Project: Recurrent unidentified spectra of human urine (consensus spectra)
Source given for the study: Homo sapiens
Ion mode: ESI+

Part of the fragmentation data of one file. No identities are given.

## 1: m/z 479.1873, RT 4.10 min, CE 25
mass  relative abundance
70.0652  3
127.0866  5
178.2267  5
188.0542  18
257.9686  3
275.8179  3
320.0966  100
349.9803  4
394.8633  3
402.9431  3

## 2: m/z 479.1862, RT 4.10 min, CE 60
mass  relative abundance
70.0650  7
188.0542  100

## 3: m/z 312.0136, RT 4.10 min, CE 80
mass  relative abundance
56.9649  100
70.0650  5
83.9755  4
95.0126  4
113.9508  4
116.9659  4
124.9908  5
139.0023  6
143.0016  10
144.9805  4
152.9857  5
161.0121  6
162.9914  3
170.9963  4

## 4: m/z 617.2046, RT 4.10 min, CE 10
mass  relative abundance
320.0968  100
617.2041  17

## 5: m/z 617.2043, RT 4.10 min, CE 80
mass  relative abundance
188.0543  100

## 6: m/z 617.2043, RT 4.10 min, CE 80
mass  relative abundance
188.0544  100

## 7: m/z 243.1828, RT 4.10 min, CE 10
mass  relative abundance
102.0906  2
123.1160  1
162.9977  1
202.9971  1
215.0484  1
219.9663  2
226.0023  1
243.1828  100

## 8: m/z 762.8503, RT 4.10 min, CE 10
mass  relative abundance
85.0285  4
122.1321  4
178.2255  6
189.9968  4
272.1406  4
303.9262  4
338.2601  4
372.3181  5
379.2080  3
478.5744  4
515.8807  4
598.6326  3
600.7980  10
681.8280  5
735.5549  4
762.8505  100

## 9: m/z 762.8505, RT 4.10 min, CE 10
mass  relative abundance
77.0062  3
77.0981  2
160.1049  3
200.0177  3
217.9599  3
306.1805  3
391.3758  2
476.9143  3
513.4759  3
600.7964  9
681.8206  3
748.8031  3
762.8496  100

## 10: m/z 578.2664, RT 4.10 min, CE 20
mass  relative abundance
70.0651  4
90.0271  2
114.0660  4
166.9738  2
193.0352  4
204.0876  2
233.1648  4
235.0492  4
245.0776  5
257.7719  4
305.6789  4
320.0978  7
402.0891  7
436.8511  4
449.0589  4
509.7985  4
525.2549  4
558.6163  4
578.2651  100

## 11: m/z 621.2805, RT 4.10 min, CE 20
mass  relative abundance
97.8860  4
141.8832  4
187.0812  5
231.0833  5
265.2038  4
329.1235  4
351.8530  4
356.9969  4
380.3506  5
386.7973  4
418.1129  13
426.0522  6
449.3617  5
477.3974  5
492.0935  5
512.1726  5
534.1219  5
560.1450  4
610.4099  4
611.6754  4
615.2768  6
621.2803  100

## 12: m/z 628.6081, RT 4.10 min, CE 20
mass  relative abundance
74.9780  4
118.9977  6
131.1544  7
181.0611  6
199.0715  7
217.0820  56
222.0992  4
245.0769  100
246.0790  6
285.9103  3
291.9083  6
316.1137  31
318.0138  7
377.3089  7
389.4624  6
408.9941  3
462.0228  5
518.4150  6
547.5873  16
568.7393  5
628.6088  24

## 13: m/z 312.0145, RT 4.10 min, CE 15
mass  relative abundance
101.0600  4
226.0027  4
244.9737  3
251.9820  15
267.9894  9
269.9926  100
288.0032  55
312.0145  28

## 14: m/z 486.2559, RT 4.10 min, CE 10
mass  relative abundance
129.1014  1
371.8647  2
486.2556  100

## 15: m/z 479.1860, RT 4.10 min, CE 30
mass  relative abundance
166.0723  3
188.0542  57
320.0962  100

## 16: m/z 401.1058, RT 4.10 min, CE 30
mass  relative abundance
116.0706  4
136.0617  4
225.0059  8
225.0733  100
269.1073  4
286.1514  3
304.1617  3
401.1057  4

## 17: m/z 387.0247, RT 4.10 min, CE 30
mass  relative abundance
57.0700  5
70.0653  3
84.0811  10
164.9863  17
182.9969  74
196.1126  6
201.0075  100
210.1130  5
211.0582  5
211.0959  3
219.0181  8
225.0076  82
239.0120  4
241.0497  4
243.0180  24
253.0029  17
261.0082  4
267.0290  4
271.0131  6
280.9969  5
285.0405  4

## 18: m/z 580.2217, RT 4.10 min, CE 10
mass  relative abundance
580.2212  100

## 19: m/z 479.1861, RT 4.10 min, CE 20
mass  relative abundance
188.0545  4
320.0968  100

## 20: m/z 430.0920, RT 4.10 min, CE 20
mass  relative abundance
156.0116  4
254.0597  100
298.1148  5

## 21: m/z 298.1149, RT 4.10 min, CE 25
mass  relative abundance
166.0725  100

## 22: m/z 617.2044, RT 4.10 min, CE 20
mass  relative abundance
320.0969  100

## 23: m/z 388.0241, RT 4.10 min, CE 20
mass  relative abundance
133.0862  3
222.0076  4
240.0182  8
242.0102  5
264.0296  43
266.0453  3
267.0056  6
282.0402  54
283.0001  13
285.0159  9
285.9700  11
300.0508  4
301.0110  6
303.9803  17
327.9916  42
346.0021  100
346.9626  4
364.0128  43
388.0240  5

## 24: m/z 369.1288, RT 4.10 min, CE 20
mass  relative abundance
193.0973  100
369.1292  15

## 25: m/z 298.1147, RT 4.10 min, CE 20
mass  relative abundance
166.0726  100

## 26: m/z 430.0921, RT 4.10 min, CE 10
mass  relative abundance
254.0597  100
298.1149  5
430.0906  3

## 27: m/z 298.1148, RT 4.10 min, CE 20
mass  relative abundance
166.0726  100

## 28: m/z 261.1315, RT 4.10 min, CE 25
mass  relative abundance
70.0290  1
70.0653  1
84.0809  1
116.1071  1
172.0149  1
182.9968  1
183.0470  1
189.1221  1
201.0076  1
217.1169  1
218.9771  1
261.1315  100

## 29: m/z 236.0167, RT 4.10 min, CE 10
mass  relative abundance
122.0269  1
178.9953  2
193.9577  1
194.9959  1
212.9702  1
213.0072  1
218.0481  2
218.0678  1
218.0809  1
230.9813  2
236.0166  100

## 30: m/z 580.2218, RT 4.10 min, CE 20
mass  relative abundance
434.1638  13
580.2217  100

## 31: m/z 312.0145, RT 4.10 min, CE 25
mass  relative abundance
101.0599  3
137.0235  4
182.0127  6
198.0077  11
200.0232  4
207.9921  9
216.0181  4
216.9778  4
223.9870  4
226.0025  29
241.9975  5
244.0131  15
244.9731  12
251.9819  19
269.9924  100
288.0030  50

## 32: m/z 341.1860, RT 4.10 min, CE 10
mass  relative abundance
341.1860  100

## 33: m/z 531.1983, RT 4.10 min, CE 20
mass  relative abundance
355.1660  100
531.1984  58

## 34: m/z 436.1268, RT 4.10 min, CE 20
mass  relative abundance
145.0496  4
320.0968  3
356.1706  100
436.1252  16

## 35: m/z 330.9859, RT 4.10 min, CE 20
mass  relative abundance
114.0663  3
142.9777  7
160.9885  6
200.9833  12
218.0101  15
233.0700  6
243.9893  50
244.9735  43
247.9856  6
262.0001  22
262.9839  48
267.1343  3
267.1744  6
285.1855  9
286.9952  100
288.9287  4
305.0058  5

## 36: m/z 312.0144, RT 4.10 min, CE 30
mass  relative abundance
101.0599  6
137.0235  8
154.0178  6
167.9971  7
168.9807  4
170.9968  4
172.0284  7
179.9970  6
182.0127  13
186.0077  3
186.9917  14
196.9759  4
198.0078  37
200.0233  12
205.0024  6
207.9921  23
214.9865  11
216.0184  12
216.9781  7
223.9870  15
226.0027  65
241.9976  21
244.0132  25
244.9732  12
251.9820  23
269.9925  100
288.0031  43

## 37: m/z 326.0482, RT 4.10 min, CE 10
mass  relative abundance
149.0206  1
150.0524  1
229.9288  1
284.9954  4
285.0759  1
303.0052  1
303.0863  1
326.0482  100

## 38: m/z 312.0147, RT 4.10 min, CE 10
mass  relative abundance
101.0600  2
251.9821  11
267.9894  21
269.9927  60
286.0002  2
288.0033  29
288.9631  3
312.0145  100

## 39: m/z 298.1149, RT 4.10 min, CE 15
mass  relative abundance
166.0726  100

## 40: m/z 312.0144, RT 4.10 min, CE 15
mass  relative abundance
226.0025  4
244.9729  4
251.9817  19
267.9890  12
269.9924  100
288.0029  45
312.0141  29

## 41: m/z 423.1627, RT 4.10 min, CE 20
mass  relative abundance
225.1116  3
278.9478  1
324.8288  1
325.0329  2
343.0447  2
423.1625  100

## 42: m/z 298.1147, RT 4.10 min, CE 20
mass  relative abundance
166.0724  100

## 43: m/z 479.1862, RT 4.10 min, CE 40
mass  relative abundance
188.0543  100
320.0963  22

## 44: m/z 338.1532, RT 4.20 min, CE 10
mass  relative abundance
162.0549  5
180.0651  1
189.0866  1
189.1234  2
235.0194  1
258.0352  1
277.9979  1
292.0821  1
315.0331  1
338.1531  100

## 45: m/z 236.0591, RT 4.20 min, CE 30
mass  relative abundance
76.0217  18
84.0446  9
85.0109  9
104.0496  8
105.0007  74
107.0494  9
108.0528  8
113.0057  12
118.0324  7
120.0527  7
130.0323  53
130.0499  8
134.0603  9
135.0634  16
140.0167  11
148.0428  48
161.0713  8
162.0744  22
175.0869  8
176.0376  12
177.0217  38
191.0358  9
193.0139  9
194.0273  16
212.9545  19
212.9846  8
219.0306  9
236.0573  100

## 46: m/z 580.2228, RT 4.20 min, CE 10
mass  relative abundance
56.0070  1
59.0209  1
85.9399  1
99.8779  1
111.0269  1
137.0971  1
209.9671  1
223.2837  1
243.1035  1
248.8679  1
265.7864  1
285.2823  1
317.0977  1
330.7372  1
439.4819  1
494.2310  1
520.0406  1
538.5140  1
548.5079  1
580.2221  100

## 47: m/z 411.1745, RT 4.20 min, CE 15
mass  relative abundance
78.0085  3
96.1130  4
100.0342  4
114.0663  4
126.0611  4
136.0761  4
138.1271  3
166.0727  100
230.0779  26
234.0765  8
235.0578  6
235.0795  13
235.1081  20
235.1449  5
236.0355  18
236.0914  5
239.2520  3
285.0285  4
298.1153  96
337.6656  4
348.1208  5
365.0401  4
376.1145  8
393.1411  6
394.1244  6
403.1707  4

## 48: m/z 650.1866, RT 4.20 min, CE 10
mass  relative abundance
204.0864  10
271.0745  100
447.1067  79
650.1861  61

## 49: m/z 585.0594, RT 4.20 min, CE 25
mass  relative abundance
208.0430  5
271.0747  19
303.1056  5
305.0855  8
315.0393  5
317.9912  5
343.0229  21
359.0170  6
361.0333  4
367.0541  5
387.0124  31
405.0232  49
429.0050  5
452.0218  100
456.0167  9
466.0381  3
468.0155  4
470.0327  17
480.0168  3
496.0115  12
498.0276  24
512.0458  4
514.0213  6
521.0457  3
539.0541  29
565.0967  3

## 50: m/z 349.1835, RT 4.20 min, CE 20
mass  relative abundance
116.0705  1
137.0591  1
138.0632  1
191.0594  2
209.9445  1
222.9912  2
229.0276  1
233.0704  1
245.9883  4
277.0586  1
304.9767  1
307.0704  2
331.0677  1
349.1835  100

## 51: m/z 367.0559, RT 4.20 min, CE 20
mass  relative abundance
235.0140  100
251.0003  5
253.0247  21
